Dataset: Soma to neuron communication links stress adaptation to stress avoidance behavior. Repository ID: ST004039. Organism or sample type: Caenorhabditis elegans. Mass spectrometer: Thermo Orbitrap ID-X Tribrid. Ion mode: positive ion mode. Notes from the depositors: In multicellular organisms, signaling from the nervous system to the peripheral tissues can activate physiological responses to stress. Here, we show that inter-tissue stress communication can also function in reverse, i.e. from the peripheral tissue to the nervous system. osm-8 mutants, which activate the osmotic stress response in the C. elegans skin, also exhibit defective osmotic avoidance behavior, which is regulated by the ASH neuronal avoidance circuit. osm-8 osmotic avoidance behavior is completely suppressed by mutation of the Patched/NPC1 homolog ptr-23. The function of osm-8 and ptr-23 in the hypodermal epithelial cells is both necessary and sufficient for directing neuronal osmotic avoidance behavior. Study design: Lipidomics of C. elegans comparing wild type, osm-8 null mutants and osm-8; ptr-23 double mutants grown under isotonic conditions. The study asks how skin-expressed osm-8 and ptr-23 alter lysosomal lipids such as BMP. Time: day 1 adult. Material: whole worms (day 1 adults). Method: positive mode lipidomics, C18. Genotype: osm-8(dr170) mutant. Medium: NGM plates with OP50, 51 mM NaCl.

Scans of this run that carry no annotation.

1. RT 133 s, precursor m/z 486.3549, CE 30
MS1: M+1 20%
strong (>30%): 88.112
medium (5-30%): 102.865 294.513 54.005

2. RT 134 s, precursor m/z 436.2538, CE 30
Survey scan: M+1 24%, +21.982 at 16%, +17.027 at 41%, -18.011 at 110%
strong (>30%): 113.060 97.065 95.085 156.122

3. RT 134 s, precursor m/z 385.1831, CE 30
strong (>30%): 97.064 72.743 190.385 82.328

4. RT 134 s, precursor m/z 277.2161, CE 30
strong (>30%): 175.114 80.391 183.235 51.442 272.748 211.367 61.133 59.163 68.482 94.579 96.365

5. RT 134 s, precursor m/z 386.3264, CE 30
strong (>30%): 386.328 85.028 331.131 88.112

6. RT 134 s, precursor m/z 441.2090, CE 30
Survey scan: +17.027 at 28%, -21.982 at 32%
strong (>30%): 300.261 59.060 266.765 60.045 149.133

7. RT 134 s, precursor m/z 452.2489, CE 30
strong (>30%): 311.259
medium (5-30%): 133.086 197.516 413.553 59.931

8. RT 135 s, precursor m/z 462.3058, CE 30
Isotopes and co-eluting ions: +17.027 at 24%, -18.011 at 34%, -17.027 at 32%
strong (>30%): 97.065 88.112 123.080 102.128 283.847

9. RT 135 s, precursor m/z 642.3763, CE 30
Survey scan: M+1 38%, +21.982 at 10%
strong (>30%): 184.073

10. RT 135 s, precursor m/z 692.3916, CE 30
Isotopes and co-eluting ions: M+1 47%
strong (>30%): 184.073
weak (<5%): 86.096

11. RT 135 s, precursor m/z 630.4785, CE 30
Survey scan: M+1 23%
strong (>30%): 184.073
medium (5-30%): 89.060 92.000 356.723 126.021

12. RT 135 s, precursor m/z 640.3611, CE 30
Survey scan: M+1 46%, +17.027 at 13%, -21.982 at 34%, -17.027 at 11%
strong (>30%): 184.073
weak (<5%): 209.060 97.065 370.085

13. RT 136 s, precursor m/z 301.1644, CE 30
strong (>30%): 301.141
medium (5-30%): 300.326 301.329
weak (<5%): 301.211

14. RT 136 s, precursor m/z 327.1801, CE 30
strong (>30%): 94.287 80.185 321.562 66.057 55.580 95.440

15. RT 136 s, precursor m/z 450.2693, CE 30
strong (>30%): 88.112 97.065 233.892 128.882 99.102 123.081 124.829

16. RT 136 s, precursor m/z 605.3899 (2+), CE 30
strong (>30%): 605.393 184.073
medium (5-30%): 216.124 498.329 454.794 221.042 152.485

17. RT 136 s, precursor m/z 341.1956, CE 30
strong (>30%): 166.031 85.695 209.309 55.086

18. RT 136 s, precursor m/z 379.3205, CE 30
strong (>30%): 379.325 377.240 57.027 102.127 157.855 269.730

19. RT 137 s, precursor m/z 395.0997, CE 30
strong (>30%): 97.065 114.752 190.023 172.267 65.681

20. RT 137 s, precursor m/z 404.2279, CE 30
strong (>30%): 88.112 115.076 165.108 78.404 50.754 74.125 56.106

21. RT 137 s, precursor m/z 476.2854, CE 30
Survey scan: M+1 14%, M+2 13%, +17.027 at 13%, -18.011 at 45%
strong (>30%): 97.065 59.061 99.044 88.112 258.765 125.095 112.044 127.892 419.689

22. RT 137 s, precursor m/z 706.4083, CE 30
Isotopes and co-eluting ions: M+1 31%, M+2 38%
strong (>30%): 184.073

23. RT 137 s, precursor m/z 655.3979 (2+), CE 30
strong (>30%): 655.400 184.073 216.123
medium (5-30%): 548.340 202.108 360.165 1126.624 284.186 548.844 1127.661 375.767 461.285 1082.790 995.809 1128.293

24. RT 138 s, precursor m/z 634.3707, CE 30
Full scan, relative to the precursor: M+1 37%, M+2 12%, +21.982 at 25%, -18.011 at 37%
strong (>30%): 184.073
weak (<5%): 88.112 184.052 391.186

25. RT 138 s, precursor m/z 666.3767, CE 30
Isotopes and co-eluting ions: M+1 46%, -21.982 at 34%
strong (>30%): 184.073
weak (<5%): 98.029 463.957 580.480

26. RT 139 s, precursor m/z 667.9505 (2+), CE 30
strong (>30%): 184.073 667.952
medium (5-30%): 1151.727 202.107 868.556 517.858 385.270 517.357 1152.738 302.197 567.366 476.320 185.077 768.485 375.769
weak (<5%): 886.446 308.915 485.287 341.659

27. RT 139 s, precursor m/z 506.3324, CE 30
strong (>30%): 88.112 102.128 208.173
medium (5-30%): 464.171 87.090 87.097

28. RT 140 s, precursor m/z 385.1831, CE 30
strong (>30%): 88.112 109.065 97.064 179.102 193.950 102.127 100.850

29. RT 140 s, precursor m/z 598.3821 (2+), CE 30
strong (>30%): 598.382 246.133 476.315
medium (5-30%): 447.788 485.284 548.837 184.169 426.273 476.821 202.108 334.728 325.723 448.288 166.159 375.767 868.570 253.342 284.684 302.261 328.210 363.603 420.030

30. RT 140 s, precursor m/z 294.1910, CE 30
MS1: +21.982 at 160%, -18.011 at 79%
strong (>30%): 109.101 101.306 165.394 71.700 242.220

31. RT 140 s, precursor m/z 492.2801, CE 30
strong (>30%): 88.112 363.171 123.082 484.242 265.031 198.090

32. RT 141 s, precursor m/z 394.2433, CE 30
strong (>30%): 59.060 122.014 105.034

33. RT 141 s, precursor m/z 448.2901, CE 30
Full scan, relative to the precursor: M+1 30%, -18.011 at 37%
strong (>30%): 88.112
medium (5-30%): 99.044 113.060 430.255

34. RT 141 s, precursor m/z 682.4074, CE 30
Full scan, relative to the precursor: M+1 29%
strong (>30%): 184.073

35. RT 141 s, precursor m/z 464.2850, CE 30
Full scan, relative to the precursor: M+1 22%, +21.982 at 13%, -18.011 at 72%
strong (>30%): 88.112 113.060

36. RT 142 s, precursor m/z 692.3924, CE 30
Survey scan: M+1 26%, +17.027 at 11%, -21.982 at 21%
strong (>30%): 184.073
weak (<5%): 86.097

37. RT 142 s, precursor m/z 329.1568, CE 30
strong (>30%): 329.157 183.064 59.060 81.342 96.766 90.612 72.195 50.782 100.515 79.783

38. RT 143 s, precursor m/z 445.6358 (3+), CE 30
strong (>30%): 445.638 334.729 576.369 585.378
medium (5-30%): 202.109 335.228 576.869 184.073 454.231 452.248 395.579

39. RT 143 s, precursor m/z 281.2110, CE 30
strong (>30%): 104.992 149.024
medium (5-30%): 151.028 50.022 123.080 55.025

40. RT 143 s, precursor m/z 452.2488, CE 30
strong (>30%): 311.260 88.112 447.410 388.398 438.827
medium (5-30%): 146.953

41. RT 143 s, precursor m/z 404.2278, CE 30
strong (>30%): 88.112 115.076 99.044 83.086 125.949 323.936

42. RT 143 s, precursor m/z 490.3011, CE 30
strong (>30%): 88.112 197.167 367.185 62.972 168.924
medium (5-30%): 455.862 73.013 268.189 450.405

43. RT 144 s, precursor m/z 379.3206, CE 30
strong (>30%): 99.044 184.074 156.790 133.030 53.237 186.770 65.162 60.467

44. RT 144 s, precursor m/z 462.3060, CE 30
strong (>30%): 88.112 97.064 102.128 113.060 185.178

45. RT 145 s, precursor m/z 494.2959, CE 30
strong (>30%): 184.074 104.107 97.064 102.091 81.070 123.081 337.192

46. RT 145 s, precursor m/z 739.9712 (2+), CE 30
strong (>30%): 184.073 739.971
medium (5-30%): 184.169 589.383 202.107 1012.594 821.890 337.041 1381.461 197.242 548.847 971.607

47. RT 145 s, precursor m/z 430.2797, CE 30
strong (>30%): 88.112 59.060 54.768 86.189 330.370 73.534 100.153 57.496 133.502 80.250 160.500

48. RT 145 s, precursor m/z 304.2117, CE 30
strong (>30%): 111.080 280.892 95.684 82.256 261.555 105.465 97.660 136.641 77.528 51.612

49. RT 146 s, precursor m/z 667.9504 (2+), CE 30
strong (>30%): 184.073 667.951
medium (5-30%): 1151.725 1152.739 517.358 385.270 202.108 375.768 517.858 476.315 284.186 184.169 184.052 868.556 485.289
weak (<5%): 166.160 302.194 376.267 518.353 850.549 467.345 890.179

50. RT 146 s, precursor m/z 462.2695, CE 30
strong (>30%): 88.112 99.044 59.060 97.065 340.152

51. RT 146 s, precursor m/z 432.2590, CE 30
strong (>30%): 88.112 119.085
medium (5-30%): 135.080 51.365 72.148 81.828 63.488

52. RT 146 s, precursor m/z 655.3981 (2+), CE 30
strong (>30%): 655.401 216.122 184.074 548.338
medium (5-30%): 202.108 548.841 184.169 1126.619 159.066 360.166 504.796 485.288 1012.585 578.141 498.300 174.318

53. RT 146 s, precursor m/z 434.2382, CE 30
strong (>30%): 88.112 97.065 177.871 367.154 59.060

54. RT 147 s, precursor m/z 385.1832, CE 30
strong (>30%): 59.060 109.065 97.065 88.112 255.118 376.045 171.041 148.829

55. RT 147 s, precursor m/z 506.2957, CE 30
strong (>30%): 88.112 443.830 311.425 385.171 119.611

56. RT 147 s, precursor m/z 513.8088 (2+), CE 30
strong (>30%): 391.744 216.122 284.684 246.134 123.117 406.752 513.811 202.109 407.253 485.284
medium (5-30%): 284.184 285.184 729.421 159.064 699.409 499.304 138.453 184.133 382.410 124.398 732.536

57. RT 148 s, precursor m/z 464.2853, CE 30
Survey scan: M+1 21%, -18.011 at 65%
strong (>30%): 88.112 59.306 67.636 64.788

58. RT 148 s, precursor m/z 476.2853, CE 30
strong (>30%): 74.097 76.878 144.067 215.268 163.195 420.229 62.978 64.998 94.023

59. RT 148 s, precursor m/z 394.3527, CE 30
strong (>30%): 97.065 85.101 340.750 141.091 377.291

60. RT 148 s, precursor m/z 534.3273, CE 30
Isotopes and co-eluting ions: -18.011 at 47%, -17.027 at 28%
strong (>30%): 339.290 88.112 102.092 457.193 214.206
medium (5-30%): 237.895
